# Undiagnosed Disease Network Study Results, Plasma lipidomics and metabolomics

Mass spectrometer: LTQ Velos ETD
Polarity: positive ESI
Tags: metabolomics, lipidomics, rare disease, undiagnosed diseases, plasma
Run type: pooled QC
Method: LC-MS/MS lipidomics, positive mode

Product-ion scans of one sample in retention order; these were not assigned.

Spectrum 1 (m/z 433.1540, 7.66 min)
159.0680(33)
215.1501(100)
223.0673(71)
244.9594(78)
271.2339(83)
279.1203(291)
321.0514(255)
326.7440(85)
335.2230(751)
377.1147(999)
378.1596(24)
415.4053(107)
416.3617(34)

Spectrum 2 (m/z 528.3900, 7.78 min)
104.1069(405)
184.0735(999)
345.3273(21)
510.3832(112)
528.3936(366)

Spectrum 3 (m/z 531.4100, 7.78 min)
104.1069(395)
105.1102(130)
184.0736(999)
185.0773(345)
186.0779(204)
512.3918(42)
513.3958(95)

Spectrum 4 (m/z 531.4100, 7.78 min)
184.0809(339)
185.0567(111)
186.0417(47)
511.5204(54)
512.4264(850)
513.3945(999)
514.0300(26)
531.4047(506)

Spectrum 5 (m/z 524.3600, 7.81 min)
184.0405(253)
185.0288(98)
186.0632(53)
504.3794(40)
505.3861(415)
506.3336(999)
524.3657(44)

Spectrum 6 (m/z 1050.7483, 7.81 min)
104.1070(582)
125.0000(27)
184.0737(999)
185.0773(28)
258.1106(34)
504.3456(91)
511.3893(98)
522.3566(482)
523.3593(84)
529.3997(483)
530.4033(70)

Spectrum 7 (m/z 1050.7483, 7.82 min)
504.3905(143)
511.4113(152)
522.4030(999)
523.4277(28)
528.7162(58)
529.4374(972)
536.4048(73)
543.4774(75)
625.5128(403)
631.7310(28)
632.5499(413)
991.8104(24)
1032.7946(22)

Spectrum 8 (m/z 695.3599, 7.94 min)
307.1635(225)
393.2475(143)
407.1881(171)
409.2787(205)
437.2461(170)
451.3076(193)
479.3176(143)
493.1245(199)
507.3465(165)
523.4332(222)
565.2916(280)
607.1625(378)
619.3860(260)
635.3901(509)
637.5156(549)
638.4362(257)
649.3260(223)
657.0458(214)
659.5978(149)
677.2762(587)
678.4471(491)
686.7902(999)

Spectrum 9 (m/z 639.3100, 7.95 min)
337.0239(29)
338.0272(26)
393.0863(46)
394.0900(74)
395.0923(74)
471.1250(28)
526.1843(154)
527.1869(311)
582.2465(227)
583.2496(999)
639.3121(158)

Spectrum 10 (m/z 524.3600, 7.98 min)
184.0766(91)
185.1687(34)
239.0487(37)
413.1672(21)
469.1488(999)
469.7710(27)
505.4178(243)
506.3924(301)

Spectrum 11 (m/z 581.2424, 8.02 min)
525.3694(999)
526.1925(821)
527.0258(21)

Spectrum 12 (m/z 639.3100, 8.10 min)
337.0238(21)
338.0277(25)
393.0864(52)
394.0896(74)
395.0927(63)
471.1239(26)
525.1707(25)
526.1840(140)
527.1870(320)
582.2460(212)
583.2495(999)
639.3113(137)

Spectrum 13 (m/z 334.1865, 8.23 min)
97.1173(353)
99.0982(98)
109.0971(104)
110.9901(85)
113.1310(224)
123.0990(146)
125.1668(115)
127.1097(75)
131.1317(151)
149.0356(97)
151.1326(111)
157.0522(212)
167.0766(128)
169.1276(185)
171.0449(208)
204.0558(100)
257.1941(106)
274.2263(170)
298.1745(106)
299.1817(175)
316.1903(630)
317.1758(999)

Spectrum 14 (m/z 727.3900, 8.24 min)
96.9016(22)
117.9735(25)
138.8611(21)
140.0382(28)
203.2306(26)
216.0703(27)
290.2891(23)
369.1825(75)
404.7636(26)
428.9767(23)
553.9820(27)
613.2698(350)
661.1197(24)
669.3322(999)
671.9813(28)
727.3869(381)

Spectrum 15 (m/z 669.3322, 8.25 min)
181.0263(204)
189.0315(36)
227.0473(31)
245.0942(78)
283.1100(124)
313.1205(320)
339.1726(30)
353.1890(27)
369.1831(999)
383.1987(33)
501.1448(43)
557.2076(534)
613.2703(809)
669.3325(317)

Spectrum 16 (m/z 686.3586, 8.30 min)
504.3995(33)
626.4742(34)
627.4139(31)
628.5609(47)
651.2894(51)
668.4749(136)
669.4395(999)

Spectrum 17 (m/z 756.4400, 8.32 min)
133.0863(121)
177.1117(54)
271.1776(43)
305.1918(49)
311.2964(79)
357.0873(44)
358.8449(50)
369.1813(79)
417.8552(218)
476.8711(999)
516.0225(93)
557.2232(56)
576.0416(79)
577.0487(86)
579.0604(51)
613.2691(325)
636.0643(112)
638.0742(86)
648.9028(44)
669.3324(699)
697.0876(280)
756.4305(170)

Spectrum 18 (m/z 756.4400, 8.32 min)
311.3379(35)
476.6976(27)
523.1079(20)
635.9933(300)
637.0544(58)
638.0514(77)
655.3022(30)
669.3207(999)
696.1238(66)
697.1585(49)
698.3521(41)
703.5974(22)
712.7284(23)
721.2543(29)
737.8547(44)
738.5284(73)
739.4607(70)
747.2647(161)
748.1428(56)

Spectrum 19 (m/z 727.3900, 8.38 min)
123.0420(71)
137.0556(52)
213.2441(40)
221.1125(48)
237.1091(84)
291.9468(38)
295.1559(55)
307.8833(46)
369.1808(70)
379.9370(45)
528.6952(40)
537.4522(49)
613.2685(360)
655.3932(91)
669.3307(999)
727.3877(462)

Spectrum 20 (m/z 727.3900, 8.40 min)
409.2618(25)
425.2684(22)
597.4005(47)
653.4666(20)
667.3024(53)
669.3261(999)
683.3304(27)
709.4284(66)
710.4138(20)

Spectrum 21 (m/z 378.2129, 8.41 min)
97.0648(48)
98.9753(35)
99.0438(59)
101.0596(27)
115.0748(27)
142.0991(23)
318.2108(999)
319.1947(767)
320.1991(22)
336.2210(228)
337.2054(46)

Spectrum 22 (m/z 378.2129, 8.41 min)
97.0735(51)
99.1317(94)
111.0682(27)
113.0884(91)
115.1291(61)
117.1349(20)
123.1371(44)
137.1769(24)
141.1550(40)
142.1216(22)
151.1433(38)
157.0687(81)
195.2360(22)
248.1501(52)
318.2430(303)
319.2114(999)
320.2976(38)
342.2795(26)
343.2528(31)
359.6506(29)
360.3238(160)
361.1864(146)

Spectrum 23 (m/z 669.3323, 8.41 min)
181.0261(162)
189.0315(20)
227.0461(21)
245.0942(62)
283.1098(113)
313.1203(304)
339.1728(29)
369.1830(999)
383.2014(28)
501.1448(29)
557.2072(522)
613.2699(921)
669.3308(415)

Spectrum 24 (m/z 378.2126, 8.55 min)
93.1240(95)
97.1179(465)
99.1012(578)
111.0861(263)
113.1151(337)
115.1572(515)
123.1455(355)
142.1099(107)
151.1968(155)
157.1645(312)
159.1222(104)
171.0657(175)
195.2224(185)
248.2076(424)
293.3332(124)
315.1757(106)
318.2687(432)
319.2549(486)
333.3543(236)
343.2207(126)
360.2681(999)
361.2595(716)

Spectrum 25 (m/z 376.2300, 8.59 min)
97.0730(93)
99.0399(344)
109.1415(47)
111.0522(53)
113.0546(69)
115.1069(49)
123.1075(74)
125.0678(44)
141.1338(43)
157.0204(478)
169.1044(78)
171.0839(34)
185.1907(37)
299.1552(71)
301.1949(52)
312.9926(44)
316.1386(105)
331.0742(36)
341.1839(290)
357.3050(54)
358.2749(237)
359.1575(999)

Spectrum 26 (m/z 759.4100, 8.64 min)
123.0419(23)
133.0861(163)
134.0896(24)
177.1124(38)
184.0736(100)
241.0629(24)
245.0936(37)
283.2637(999)
284.2671(794)
371.1981(21)
401.2090(442)
701.3592(214)
759.4141(38)

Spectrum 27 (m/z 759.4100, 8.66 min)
283.2296(411)
284.2409(128)
415.2851(31)
459.3448(21)
701.3806(999)
702.1061(25)
740.9776(78)
741.6055(875)
742.5635(563)

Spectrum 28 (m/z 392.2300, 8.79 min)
97.0113(119)
113.0649(204)
115.1527(161)
123.0333(125)
125.1477(86)
149.0846(148)
150.0426(94)
157.0693(233)
169.2084(95)
171.1386(91)
195.2293(116)
261.1499(89)
262.1732(112)
279.1896(274)
280.2122(170)
307.2487(97)
332.3274(117)
356.3501(96)
357.1674(289)
373.3860(216)
374.3453(878)
375.2183(999)

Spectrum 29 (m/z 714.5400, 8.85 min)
283.2827(382)
415.2770(35)
696.9380(119)
697.5604(999)

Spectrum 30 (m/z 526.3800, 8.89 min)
184.0989(672)
185.0633(281)
186.0705(189)
283.2718(22)
506.4747(38)
507.4968(109)
508.4275(999)
509.4132(207)

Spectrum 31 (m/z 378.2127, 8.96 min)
85.0620(175)
99.0866(756)
101.0695(261)
111.0750(409)
113.0469(549)
115.0608(430)
123.1078(375)
131.0496(200)
137.1458(215)
141.0865(391)
142.1072(166)
157.1146(604)
171.2097(134)
191.1722(131)
231.1984(130)
248.0643(380)
265.2474(175)
318.1884(259)
348.1571(144)
359.6669(340)
360.2985(999)
361.1648(953)

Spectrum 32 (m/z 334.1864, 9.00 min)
97.0939(330)
99.1061(154)
101.1130(279)
109.1393(142)
111.1347(114)
113.1066(246)
115.1187(234)
123.0794(159)
131.1433(67)
141.1399(77)
157.1397(198)
167.0089(99)
169.1441(317)
171.0726(157)
215.1802(103)
260.2484(65)
271.2559(103)
274.3010(102)
288.2824(68)
299.1392(194)
316.2179(601)
317.1485(999)

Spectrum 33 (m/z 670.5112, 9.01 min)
133.0861(104)
134.0894(27)
177.1131(22)
283.2636(990)
284.2670(999)
370.1864(32)
371.1896(35)
559.2133(41)
615.2757(82)

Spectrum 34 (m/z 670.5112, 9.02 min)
283.2639(173)
284.2721(169)
614.3723(31)
615.3681(117)
653.7022(114)
654.5646(999)

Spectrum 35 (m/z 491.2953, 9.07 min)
111.1435(78)
113.0628(95)
115.0825(80)
123.0488(169)
141.0986(65)
157.0510(116)
181.1719(54)
232.2797(55)
319.0998(90)
362.3268(298)
404.3808(65)
415.2744(80)
432.3007(327)
434.3427(107)
445.3735(73)
447.3789(93)
455.6638(59)
456.4370(125)
457.2502(180)
473.4509(291)
474.5117(999)
475.3993(529)

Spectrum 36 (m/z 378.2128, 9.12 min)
97.0781(457)
99.0487(610)
101.1290(276)
109.0831(135)
111.1390(353)
113.0768(313)
115.0953(512)
123.0939(455)
141.0268(309)
155.1484(151)
157.1475(332)
159.2050(152)
171.1695(158)
231.0877(138)
248.0913(421)
290.2379(146)
318.1931(181)
342.2794(121)
343.2643(177)
360.2592(999)
361.1952(545)
369.7988(127)

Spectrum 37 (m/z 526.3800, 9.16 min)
184.1106(302)
185.0937(110)
186.0909(48)
506.4048(42)
507.4778(770)
508.4371(999)

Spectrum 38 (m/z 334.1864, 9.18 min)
97.0693(303)
101.1342(290)
109.1350(255)
111.1495(120)
112.9775(318)
115.1317(260)
125.0126(80)
149.0905(141)
155.2038(135)
157.1505(186)
167.1157(118)
169.2177(290)
171.1588(344)
187.2059(91)
204.2245(97)
215.1139(179)
274.2117(135)
288.3342(79)
299.1218(174)
316.2783(695)
317.2328(999)
325.2743(103)

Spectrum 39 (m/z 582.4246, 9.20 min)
283.2708(178)
524.3939(305)
565.4109(999)

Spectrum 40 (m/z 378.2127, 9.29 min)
97.0495(510)
101.1093(225)
111.1007(193)
113.0609(385)
115.0686(599)
123.1264(251)
136.9695(179)
139.0795(108)
141.1653(275)
142.1585(120)
155.1316(128)
157.0337(427)
159.1332(140)
171.1648(165)
231.1888(144)
248.2650(211)
311.1371(166)
318.3351(240)
342.2894(171)
343.1822(188)
360.3119(999)
361.2765(547)

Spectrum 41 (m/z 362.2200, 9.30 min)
99.0363(143)
101.0914(94)
111.0883(74)
113.0418(153)
115.1452(71)
121.1373(39)
137.0555(34)
139.0601(41)
141.1236(36)
156.9638(159)
181.1561(68)
215.1416(50)
232.2359(74)
243.2424(42)
275.2455(49)
287.1621(44)
302.2927(95)
317.1805(35)
326.6526(65)
327.2895(90)
344.3130(235)
345.1830(999)

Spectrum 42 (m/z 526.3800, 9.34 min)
104.1070(465)
105.1102(146)
106.1105(21)
184.0736(999)
185.0773(408)
186.0780(296)
199.1325(39)
283.2635(33)
343.3134(28)
508.3665(133)
526.3781(298)

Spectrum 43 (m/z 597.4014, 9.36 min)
203.1204(23)
219.1981(999)
524.3038(38)
578.7875(33)
579.6841(105)
580.4147(190)

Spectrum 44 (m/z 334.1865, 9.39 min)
99.0980(131)
101.0323(304)
111.0611(144)
113.1315(261)
115.1150(168)
123.1455(175)
131.1225(113)
149.0654(132)
151.1715(99)
157.0333(160)
167.0914(110)
169.0924(211)
171.0882(244)
187.2045(74)
215.1948(93)
229.0663(77)
274.2319(91)
290.2383(74)
292.1455(86)
299.2065(147)
316.1978(693)
317.2465(999)

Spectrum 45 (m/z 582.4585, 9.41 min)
283.2829(214)
526.2645(22)
564.5951(91)
565.4371(999)

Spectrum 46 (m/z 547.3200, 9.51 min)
309.3480(50)
357.3079(64)
359.2425(44)
405.2756(46)
415.1491(51)
417.2917(134)
433.3322(56)
443.2424(59)
459.3390(123)
471.3801(44)
484.3615(47)
485.4148(48)
487.2942(378)
488.3142(162)
489.2379(119)
501.4539(49)
503.3630(63)
511.4395(93)
512.2693(91)
528.6835(297)
529.4327(999)
530.3559(348)

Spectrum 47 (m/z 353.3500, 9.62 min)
109.1010(6)
123.0415(7)
209.0790(9)
223.0947(7)
265.1411(13)
353.3529(999)

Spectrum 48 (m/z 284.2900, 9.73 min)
114.1394(27)
115.1206(21)
128.0978(22)
129.1085(26)
136.0997(26)
143.1385(22)
150.1598(27)
178.1860(33)
184.2208(21)
199.2233(32)
213.2115(30)
227.2285(39)
248.2517(591)
249.2472(270)
266.2615(999)
267.2616(525)

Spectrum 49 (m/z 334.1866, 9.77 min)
97.1273(321)
99.0267(142)
101.0656(262)
109.1105(155)
113.1243(222)
115.1052(199)
124.9970(82)
131.0870(77)
137.1552(66)
149.0807(196)
157.1995(159)
167.1788(93)
169.1562(204)
171.1219(392)
204.1284(79)
257.1109(66)
271.1161(97)
274.3362(77)
299.1580(184)
306.0622(98)
316.1908(818)
317.1554(999)

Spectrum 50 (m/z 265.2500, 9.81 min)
81.0913(39)
95.1208(69)
111.1412(52)
121.0726(39)
125.1595(30)
135.1055(65)
137.1191(53)
149.0932(97)
151.1113(57)
153.1522(20)
163.1616(47)
165.1380(40)
177.1746(40)
191.1897(34)
205.1427(46)
207.2129(32)
219.2073(37)
223.2462(31)
247.2057(999)

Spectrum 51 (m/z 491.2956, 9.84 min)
113.1245(95)
123.0437(124)
139.1158(74)
141.1214(106)
157.1415(155)
171.1438(79)
248.3022(76)
304.1968(76)
361.1196(87)
362.2258(386)
404.3510(117)
415.3485(74)
425.2590(104)
432.3054(298)
447.4316(85)
448.3617(126)
456.2450(143)
457.2309(216)
473.5786(292)
474.4499(999)
475.3025(760)
483.4538(145)

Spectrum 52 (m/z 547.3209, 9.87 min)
123.0798(52)
309.2135(86)
321.3103(60)
343.2651(41)
391.2813(46)
405.3214(41)
415.2735(49)
417.2741(179)
445.1967(41)
447.3132(58)
459.3218(106)
485.4065(57)
487.3472(246)
488.2188(67)
489.2672(103)
501.4168(81)
503.4252(76)
511.5273(106)
512.2829(111)
528.6898(340)
529.4160(999)
530.3544(350)

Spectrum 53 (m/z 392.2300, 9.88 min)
97.0446(141)
99.0606(192)
108.9883(89)
111.0855(82)
113.0618(202)
115.0184(169)
123.0583(89)
148.9879(192)
150.0902(118)
157.0150(195)
166.9265(101)
170.9889(76)
195.1534(101)
262.0723(98)
279.1263(191)
280.1504(218)
307.1881(82)
341.2054(80)
356.2612(155)
357.1284(259)
374.2610(615)
375.1626(999)

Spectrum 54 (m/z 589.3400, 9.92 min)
269.1175(84)
327.2098(107)
343.2700(92)
359.2812(97)
385.2497(81)
401.2491(98)
403.3705(107)
457.2847(99)
459.3393(340)
485.1395(100)
489.4323(108)
495.3773(90)
501.3940(209)
529.1912(291)
531.3412(284)
543.5135(110)
545.3515(142)
553.5986(117)
554.4684(160)
570.7673(130)
571.4586(999)
572.2904(353)

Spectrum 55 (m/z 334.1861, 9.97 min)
99.1244(277)
101.1140(416)
109.1078(246)
111.1094(245)
113.1354(328)
115.1399(236)
123.1288(128)
127.0848(102)
131.0901(96)
149.1477(129)
151.0987(86)
155.1944(119)
157.1438(268)
167.1764(271)
169.1202(305)
171.1520(314)
187.2411(136)
215.1916(305)
274.2451(151)
299.1492(181)
316.3405(716)
317.2192(999)

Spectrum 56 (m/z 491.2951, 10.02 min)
276.9843(42)
305.2755(40)
321.3226(40)
333.2398(57)
361.2531(65)
377.2125(48)
387.1953(35)
391.2407(45)
403.2668(148)
417.2519(38)
429.1902(70)
431.3095(214)
433.3099(89)
435.3822(41)
445.2728(78)
447.2589(72)
455.3379(96)
456.2945(77)
472.4251(86)
473.3340(999)
474.1805(239)
482.7296(150)

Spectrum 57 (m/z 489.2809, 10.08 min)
123.1142(66)
277.3068(41)
283.1087(48)
299.1736(46)
359.2819(44)
371.2310(44)
375.2477(46)
377.2310(43)
389.2580(83)
401.2620(172)
415.1682(58)
429.3910(164)
431.2294(97)
443.4423(59)
445.2103(89)
453.3036(85)
454.2409(51)
457.2984(46)
470.5111(179)
471.3882(999)
472.3508(282)
480.7988(480)

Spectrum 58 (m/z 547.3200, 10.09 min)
303.2118(75)
309.2660(215)
341.2599(62)
343.1720(64)
359.2192(71)
401.1408(74)
417.1974(318)
433.3065(73)
447.3082(101)
459.3933(159)
473.2354(91)
485.3873(123)
487.2546(365)
488.5860(125)
489.4246(136)
501.4146(116)
503.4576(87)
511.2989(259)
512.2725(127)
528.7145(461)
529.4709(999)
530.3422(471)

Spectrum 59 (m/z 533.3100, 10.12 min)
265.2921(38)
279.2182(56)
293.2936(33)
343.2961(38)
377.3438(31)
403.2492(132)
405.3249(42)
417.4541(59)
419.3675(52)
431.4299(35)
445.3595(66)
459.3421(31)
473.3459(550)
474.3760(342)
475.2452(113)
487.2813(60)
489.3908(31)
497.4127(318)
498.2841(61)
515.4147(999)
516.4133(141)
524.8545(165)

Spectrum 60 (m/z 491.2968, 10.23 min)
111.1257(144)
113.1251(125)
115.0559(104)
123.1651(177)
131.0528(83)
139.1580(85)
157.0888(162)
227.1931(84)
248.1932(84)
362.3249(393)
415.3223(111)
429.2470(105)
432.3191(278)
434.4308(98)
439.2624(81)
447.4146(76)
456.3809(137)
457.3344(350)
473.3745(328)
474.4176(999)
475.2722(770)
483.7254(114)

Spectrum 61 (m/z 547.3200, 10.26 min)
269.1825(58)
343.3609(48)
347.2142(45)
357.3531(49)
417.3493(166)
433.2779(44)
447.2491(48)
453.2801(43)
459.2809(78)
471.1868(51)
473.3190(42)
487.3566(189)
489.1492(201)
501.4376(49)
503.3441(99)
510.6215(47)
511.5501(118)
512.2916(132)
528.5889(319)
529.4490(999)
530.3960(440)
538.8332(80)

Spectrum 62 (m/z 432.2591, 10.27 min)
123.1663(41)
275.2054(67)
283.2752(45)
303.3159(58)
312.2208(42)
313.3021(79)
321.0818(61)
322.9391(44)
333.1775(39)
345.2267(52)
359.2770(37)
371.2458(39)
373.1056(128)
375.2446(96)
387.2559(130)
389.2719(46)
397.3866(129)
398.2786(47)
405.3897(103)
414.6931(82)
415.3414(999)
416.2274(702)

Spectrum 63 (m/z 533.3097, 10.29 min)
237.0755(37)
265.1878(41)
279.1949(46)
343.2151(63)
359.1698(34)
399.2591(34)
403.1730(106)
417.3731(70)
419.2201(72)
431.3551(43)
433.2513(40)
445.3404(63)
473.2633(265)
474.2784(55)
475.2404(84)
487.3960(56)
497.4169(342)
498.3950(59)
514.4152(64)
515.4078(999)
516.2648(185)
524.8737(239)
